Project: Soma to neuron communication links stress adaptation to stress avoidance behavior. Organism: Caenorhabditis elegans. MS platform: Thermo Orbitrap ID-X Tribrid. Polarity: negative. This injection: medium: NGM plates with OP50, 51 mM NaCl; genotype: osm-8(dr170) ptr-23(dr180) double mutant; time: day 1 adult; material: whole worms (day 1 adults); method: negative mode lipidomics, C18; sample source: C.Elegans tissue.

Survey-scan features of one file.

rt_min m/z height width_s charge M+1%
10.13 585.2899 9.9e4 11 - -
10.13 297.2070 9.9e4 335 - -
10.13 302.1690 6.0e4 213 - -
10.13 631.3333 5.1e4 24 - -
10.13 401.2905 4.7e4 35 - -
10.13 740.5455 4.5e4 9 - -
10.16 711.4963 2.8e5 11 - -
10.16 731.3862 2.1e5 14 1 50
10.16 844.5096 1.9e5 11 1 54
10.16 589.3230 1.8e5 11 1 56
10.16 759.5172 1.8e5 9 - -
10.16 699.3210 1.6e5 11 - -
10.16 1348.8429 1.4e5 8 1 101
10.16 745.4020 1.1e5 11 1 46
10.16 621.3051 1.1e5 9 - -
10.16 661.3444 1.0e5 12 - -
10.16 501.2342 1.0e5 24 - -
10.16 325.2019 9.6e4 186 - -
10.16 793.6068 8.8e4 8 - -
10.16 669.4731 8.1e4 6 - -
10.16 415.2698 7.5e4 85 - -
10.16 375.2385 7.4e4 428 - -
10.16 314.0098 7.0e4 59 - -
10.16 383.2072 6.9e4 434 - -
10.16 573.3279 6.5e4 157 - -
10.16 778.5375 6.2e4 12 - -
10.16 605.3179 6.1e4 24 - -
10.16 513.2703 6.1e4 184 - -
10.16 603.3020 6.1e4 79 - -
10.16 446.2474 5.5e4 40 - -
10.16 489.3065 4.8e4 12 - -
10.16 383.3164 4.5e4 14 - -
10.16 537.3461 4.4e4 17 - -
10.18 585.3042 1.4e5 9 - -
10.18 569.2966 1.4e5 9 - -
10.18 739.5727 1.0e5 9 - -
10.18 309.1706 1.0e5 97 - -
10.18 673.3440 8.0e4 8 - -
10.18 622.3058 7.8e4 6 - -
10.18 397.2592 6.8e4 379 - -
10.18 707.3656 6.4e4 9 - -
10.18 675.3598 5.6e4 11 - -
10.18 471.3325 4.6e4 24 - -
10.21 692.3226 8.6e4 6 - -
10.21 397.2955 7.9e4 11 - -
10.21 798.5279 7.2e4 6 - -
10.23 934.5777 1.7e5 12 1 57
10.23 724.5142 1.2e5 9 1 37
10.23 300.1532 6.9e4 280 - -
10.23 270.2519 4.9e4 9 - -
10.23 389.1449 4.8e4 17 - -
10.26 410.3636 1.1e5 6 - -
10.26 725.5932 8.0e4 8 - -
10.26 838.5593 5.5e4 9 - -
10.26 367.1759 4.7e4 122 - -
10.28 861.5484 2.0e5 12 1 51
10.28 705.4730 9.3e4 6 - -
10.28 339.2174 5.2e4 68 - -
10.28 353.3058 4.9e4 263 - -
10.28 453.3584 4.7e4 29 - -
10.31 739.5110 2.4e5 17 - -
10.31 791.5630 1.6e5 11 - -
10.31 910.5777 8.3e4 8 1 47
10.31 722.4637 5.9e4 6 - -
10.31 309.1343 5.1e4 17 - -
10.33 685.4808 1.2e5 9 - -
10.33 897.5483 1.2e5 6 - -
10.33 313.2019 8.6e4 59 - -
10.33 258.1426 5.6e4 64 - -
10.33 334.1588 4.9e4 65 - -
10.36 659.5465 3.1e5 8 1 40
10.36 662.4762 2.5e5 9 1 44
10.36 748.5128 5.0e4 6 - -
10.36 483.3687 4.6e4 91 - -
10.36 479.2497 4.5e4 17 - -
10.38 712.4916 2.1e5 11 1 46
10.38 337.2364 4.7e4 37 - -
10.38 284.1219 4.5e4 18 - -
10.41 297.0471 1.7e5 9 - -
10.41 724.4913 1.3e5 9 - -
10.41 314.0774 1.1e5 9 - -
10.41 791.5914 9.4e4 8 - -
10.41 315.0754 6.8e4 6 - -
10.41 497.3845 5.4e4 21 - -
10.41 507.2808 4.6e4 23 - -
10.44 948.5935 3.3e5 12 1 59
10.44 365.3423 7.1e4 8 - -
10.44 281.1758 5.3e4 17 - -
10.46 760.5129 2.2e5 9 1 52
10.46 849.6201 2.2e5 8 1 52
10.46 764.5439 8.7e4 8 - -
10.46 869.5644 6.8e4 11 - -
10.46 740.5137 6.5e4 14 - -
10.49 787.6297 2.8e5 8 1 57
10.49 316.1482 6.7e4 331 - -
10.49 365.2672 5.4e4 38 - -
10.51 467.4466 2.9e5 8 1 30
10.51 700.3236 2.5e5 15 1 36
10.54 786.5282 3.7e5 21 1 55
10.54 598.3052 1.7e5 11 1 40
10.54 427.3425 5.0e4 27 - -
10.56 453.3946 1.3e5 11 1 26
10.56 421.3297 1.1e5 8 - -
10.56 735.4967 8.2e4 9 - -
10.56 766.5378 8.1e4 12 - -
10.59 776.5232 1.8e5 9 1 54
10.59 911.5816 1.1e5 17 1 36
10.59 478.2373 5.0e4 151 - -
10.61 885.5485 2.2e5 9 1 57
10.61 814.5598 1.2e5 12 1 63
10.61 831.5499 5.0e4 12 - -
10.61 389.2541 4.5e4 72 - -
10.64 270.2519 4.8e4 17 - -
10.66 410.3636 3.0e5 8 1 29
10.66 910.5778 2.3e5 17 - -
10.66 778.5384 1.3e5 8 - -
10.66 795.6463 1.2e5 9 - -
10.66 519.3173 8.0e4 23 - -
10.66 515.3223 6.5e4 260 - -
10.66 754.5384 5.7e4 12 - -
10.66 471.3325 5.1e4 15 - -
10.66 439.3789 4.9e4 30 - -
10.66 401.2905 4.5e4 66 - -
10.69 878.6533 8.1e4 8 - -
10.69 782.5334 7.4e4 17 - -
10.69 790.5388 6.2e4 8 - -
10.71 798.5283 1.2e5 11 1 36
10.71 671.5466 1.1e5 8 - -
10.71 743.4863 8.2e4 9 - -
10.71 321.1917 4.8e4 53 - -
10.74 737.5120 1.8e5 9 - -
10.74 794.4949 7.3e4 6 - -
10.74 707.4888 7.1e4 8 - -
10.74 808.5125 6.8e4 24 - -
10.74 872.5618 6.4e4 17 - -
10.74 267.1601 5.1e4 91 - -
10.76 747.5176 1.8e5 9 - -
10.76 744.5179 1.7e5 12 1 53
10.76 749.5110 8.3e4 8 - -
10.79 770.5333 3.4e5 9 1 43
10.79 898.5775 1.8e5 9 1 52
10.79 820.5106 9.7e4 6 - -
10.79 404.2003 4.8e4 47 - -
10.79 557.2965 4.7e4 26 - -
10.82 664.3962 7.0e4 8 - -
10.82 258.1426 4.7e4 66 - -
10.84 792.5529 8.8e4 8 1 46
10.84 427.2698 6.1e4 279 - -
10.84 864.5750 5.3e4 20 - -
10.84 577.2863 4.8e4 44 - -
10.84 575.2705 4.8e4 47 - -
10.84 411.2384 4.7e4 53 - -
10.87 415.2334 2.1e5 678 - -
10.87 600.5207 1.4e5 6 - -
10.87 836.5433 1.0e5 6 - -
10.87 474.2860 5.0e4 40 - -
10.87 281.1757 4.9e4 23 - -
10.87 257.0665 4.5e4 14 - -
10.89 455.3011 6.2e4 110 - -
10.89 531.2445 6.0e4 248 - -
10.89 499.3273 5.4e4 68 - -
10.92 832.5100 3.1e5 9 1 45
10.92 861.5485 1.1e5 6 1 59
10.92 367.2851 9.3e4 353 - -
10.92 784.5491 7.5e4 14 - -
10.92 420.2317 6.3e4 261 - -
10.92 301.0927 5.5e4 29 - -
10.92 517.2288 4.7e4 47 - -
10.94 726.5072 3.7e5 12 1 49
10.94 551.2706 4.5e4 24 - -
10.94 529.3380 4.4e4 9 - -
10.97 427.3062 7.8e4 440 - -
10.97 598.5048 7.2e4 8 - -
10.97 651.2511 5.5e4 11 - -
10.97 479.2495 4.6e4 20 - -
10.99 948.5930 1.6e5 9 1 58
10.99 425.3996 8.9e4 9 - -
10.99 824.5434 7.8e4 15 - -
11.04 700.3235 3.7e5 14 1 34
11.04 754.5382 2.8e5 9 1 43
11.04 497.3845 4.9e4 40 - -
11.07 699.4963 3.2e5 8 - -
11.07 461.2753 1.1e5 560 - -
11.07 804.5526 5.3e4 8 - -
11.07 273.9785 4.7e4 9 - -
11.10 864.5746 1.3e5 11 1 66
11.10 457.3168 6.4e4 34 - -
11.10 605.3178 4.5e4 76 - -
11.12 960.5932 3.1e5 12 1 47
11.12 501.2703 9.4e4 298 - -
11.12 371.2436 8.1e4 302 - -
11.12 515.2859 8.1e4 221 - -
11.12 881.5656 7.3e4 8 - -
11.12 331.2125 4.5e4 58 - -
11.12 511.3999 4.5e4 46 - -
11.12 448.2268 4.4e4 11 - -
11.15 657.4733 1.5e5 9 1 62
11.17 664.3964 3.2e5 9 1 41
11.17 662.4762 1.7e5 9 1 43
11.17 812.5438 1.7e5 11 1 50
11.17 369.2280 5.9e4 463 - -
11.17 481.4258 5.8e4 6 - -
11.17 284.1220 5.5e4 61 - -
11.17 577.3228 4.6e4 70 - -
11.20 936.5934 1.6e5 11 1 63
11.22 898.5779 1.2e5 8 - -
11.22 836.5435 9.4e4 8 - -
11.22 314.0098 6.3e4 66 - -
11.22 395.1919 4.7e4 11 - -
11.25 399.2021 1.4e5 652 - -
11.25 742.5386 7.3e4 9 - -
11.25 841.5783 5.4e4 6 - -
11.25 469.3168 4.6e4 66 - -
11.25 460.2633 4.6e4 9 - -
11.27 778.5596 3.5e5 9 1 42
11.27 746.5126 1.9e5 9 1 58
11.27 832.5101 7.0e4 9 - -
11.27 393.2126 4.8e4 43 - -
11.27 416.0216 4.7e4 88 - -
11.30 775.5959 1.7e5 9 1 42
11.30 796.5486 6.9e4 8 - -
11.30 309.2798 4.8e4 110 - -
11.30 513.3065 4.5e4 50 - -
11.30 254.2205 4.5e4 87 - -
11.35 683.4889 8.4e4 11 - -
11.35 273.1707 6.7e4 516 - -
11.35 517.2287 5.0e4 52 - -
11.37 563.4678 1.7e5 14 1 39
11.37 289.9926 4.8e4 105 - -
11.37 439.3425 4.8e4 20 - -
11.40 757.5016 7.9e4 15 - -
11.42 792.5537 1.3e5 9 - -
11.42 770.5330 1.1e5 9 1 49
11.45 924.5933 2.7e5 15 1 60
11.45 892.6057 2.6e5 11 1 53
11.45 587.4889 9.7e4 6 - -
11.45 845.5660 6.2e4 12 - -
11.45 331.2125 5.2e4 17 - -
11.45 471.3324 4.6e4 35 - -
11.45 409.4048 4.5e4 23 - -
11.48 880.6061 2.6e5 26 - -
11.48 886.5778 7.8e4 18 1 78
11.50 804.5540 1.9e5 11 1 53
11.50 808.5490 1.6e5 9 1 57
11.50 758.5332 1.5e5 9 1 43
11.50 1472.0696 5.9e4 18 1 123
11.50 882.6128 5.0e4 21 - -
11.53 557.2965 5.1e4 18 - -
11.53 404.2003 4.7e4 17 - -
11.53 476.2579 4.7e4 49 - -
11.53 437.2025 4.4e4 14 - -
11.55 824.5438 1.0e5 11 1 60
11.55 790.5381 8.1e4 9 - -
11.60 898.5779 3.6e5 12 1 55
11.60 802.5596 9.9e4 11 1 60
11.60 819.5499 9.6e4 12 - -
11.60 816.5244 5.2e4 8 - -
11.60 273.9784 4.5e4 14 - -
11.63 655.5514 2.1e5 8 1 38
11.63 808.5110 5.2e4 15 - -
11.63 980.5813 5.1e4 8 - -
11.65 555.3838 2.6e5 8 1 39
11.65 881.6095 1.3e5 26 - -
11.65 774.5282 1.0e5 8 - -
11.65 742.5379 7.4e4 17 - -
11.65 780.5542 5.3e4 9 - -
11.65 465.2339 5.3e4 64 - -
11.68 773.5327 6.3e4 6 - -
11.68 774.5640 6.0e4 15 - -
11.68 826.5591 5.2e4 8 - -
11.70 846.5258 1.0e5 6 - -
11.70 725.5121 8.0e4 9 - -
11.70 788.5894 7.4e4 6 - -
11.70 748.5283 7.1e4 6 - -
11.70 629.5363 5.8e4 6 - -
11.73 688.4914 2.7e5 9 1 50
11.73 660.5418 1.8e5 8 - -
11.73 643.5518 1.7e5 8 - -
11.73 645.4735 1.3e5 9 - -
11.73 936.5935 1.3e5 9 1 71
11.73 365.2670 8.0e4 21 - -
11.73 782.5337 7.2e4 8 - -
11.73 358.1949 7.0e4 194 - -
11.73 725.5935 6.2e4 8 - -
11.73 687.4967 5.7e4 11 - -
11.73 430.2161 4.5e4 12 - -
11.76 509.4575 9.7e4 8 - -
11.76 858.5262 6.6e4 6 - -
11.76 346.1586 5.3e4 107 - -
11.76 402.2213 5.1e4 20 - -
11.76 563.2707 4.8e4 43 - -
11.78 614.5363 1.4e5 8 1 47
11.78 413.2905 8.3e4 295 - -
11.78 362.1898 5.7e4 56 - -
11.78 491.2131 5.5e4 102 - -
11.78 257.2121 5.2e4 261 - -
11.78 471.3324 4.6e4 17 - -
11.78 415.1608 4.5e4 11 - -
11.81 768.5543 3.2e5 9 1 46
11.81 713.5122 2.5e5 12 - -
11.81 657.5311 1.4e5 9 - -
11.81 361.2229 1.3e5 481 - -
11.81 376.2055 4.6e4 46 - -
11.83 339.2174 4.9e4 18 - -
11.86 529.4473 1.6e5 8 - -
11.86 797.6036 1.3e5 9 - -
11.86 345.1188 5.6e4 66 - -
11.86 730.5383 5.3e4 8 - -
11.86 453.3582 5.2e4 84 - -
11.86 497.3846 4.8e4 21 - -
11.88 800.5440 3.4e5 11 1 51
11.88 893.6221 2.6e5 8 1 40
11.88 948.5935 5.3e4 12 - -
11.91 762.5283 8.5e4 6 - -
11.91 784.5490 5.4e4 11 - -
11.91 758.5332 5.1e4 11 - -
11.93 761.5330 1.0e5 9 - -
11.93 321.1918 5.4e4 101 - -
11.96 435.3453 7.4e4 6 - -
11.98 413.2541 7.6e4 399 - -
11.98 455.3011 5.3e4 8 - -
11.98 389.1450 4.9e4 41 - -
11.98 301.0928 4.5e4 62 - -
12.01 671.4890 3.0e5 12 1 46
12.01 808.5487 1.8e5 9 1 54
12.01 950.6089 1.6e5 15 1 61
12.01 796.5104 9.7e4 8 - -
12.01 424.3793 8.1e4 8 - -
12.01 479.2495 4.7e4 50 - -
12.03 780.5542 5.3e4 26 - -
12.06 778.5387 1.0e5 8 - -
12.06 767.6032 9.5e4 23 - -
12.06 962.6091 7.4e4 17 - -
12.06 507.2445 6.2e4 96 - -
12.06 311.1136 5.8e4 142 - -
12.09 367.2487 6.9e4 422 - -
12.09 323.1499 5.3e4 189 - -
12.09 513.2702 4.7e4 78 - -
12.09 297.0978 4.4e4 23 - -
12.11 822.5262 1.8e5 11 1 50
12.11 477.3066 4.5e4 59 - -
12.14 672.5503 6.1e4 6 - -
12.14 300.1169 4.6e4 12 - -
12.16 764.5227 1.9e5 11 1 53
12.16 585.4849 7.0e4 6 - -
12.16 784.5107 4.6e4 12 - -
12.16 439.3790 4.5e4 20 - -
12.21 854.5905 3.0e5 9 1 60
12.21 614.5363 7.6e4 6 - -
12.21 772.5489 6.5e4 20 - -
12.21 756.5532 5.7e4 6 - -
12.21 507.2806 4.6e4 11 - -
12.24 886.5779 9.9e4 6 - -
12.24 365.2673 6.2e4 32 - -
12.24 395.1919 5.6e4 40 - -
12.24 820.5493 5.1e4 6 - -
12.26 700.3729 1.1e5 9 1 42
12.26 796.5105 7.3e4 6 - -
12.29 371.2072 1.5e5 850 - -
12.29 705.3162 1.2e5 6 1 51
12.29 645.2953 1.0e5 6 - -
12.29 393.2126 5.6e4 67 - -
12.29 485.3117 5.1e4 47 - -
12.31 1486.0856 1.2e5 8 1 90
12.31 892.6061 9.6e4 15 1 65
12.31 778.5389 5.8e4 8 - -
12.31 748.5275 4.5e4 11 - -
12.34 371.1344 4.7e4 85 - -
12.36 784.5489 3.4e5 9 1 48
12.36 816.5754 1.6e5 15 1 55
12.36 761.5322 7.4e4 14 - -
12.36 439.3062 5.0e4 98 - -
12.39 788.5438 1.7e5 9 1 51
12.39 758.5333 1.4e5 11 1 54
12.39 543.2808 6.3e4 247 - -
12.42 815.6183 1.0e5 8 - -
12.42 830.6432 9.7e4 14 - -
12.42 787.5486 8.2e4 9 - -
12.42 850.5586 6.4e4 6 - -
12.42 814.5593 6.3e4 9 - -
12.44 912.5936 3.8e5 18 1 55
12.44 676.4912 6.1e4 8 - -
12.44 806.5468 4.8e4 15 - -
12.44 273.9785 4.8e4 21 - -
12.47 767.6034 3.5e5 11 1 57
12.47 894.6218 2.9e5 11 1 48
12.47 760.5274 1.0e5 6 - -
12.47 833.5661 9.3e4 20 - -
12.47 794.5693 9.0e4 9 1 46
12.47 878.5904 6.2e4 8 - -
12.49 834.5259 7.1e4 6 - -
12.52 297.0470 1.5e5 8 - -
12.52 331.2125 7.1e4 75 - -
12.52 315.2176 7.0e4 426 - -
12.52 315.0754 6.1e4 6 - -
12.52 870.6130 4.5e4 6 - -
12.54 826.5591 1.5e5 9 1 53
12.54 723.5202 1.4e5 9 1 52
12.54 589.2865 6.1e4 32 - -
12.54 357.2643 5.8e4 414 - -
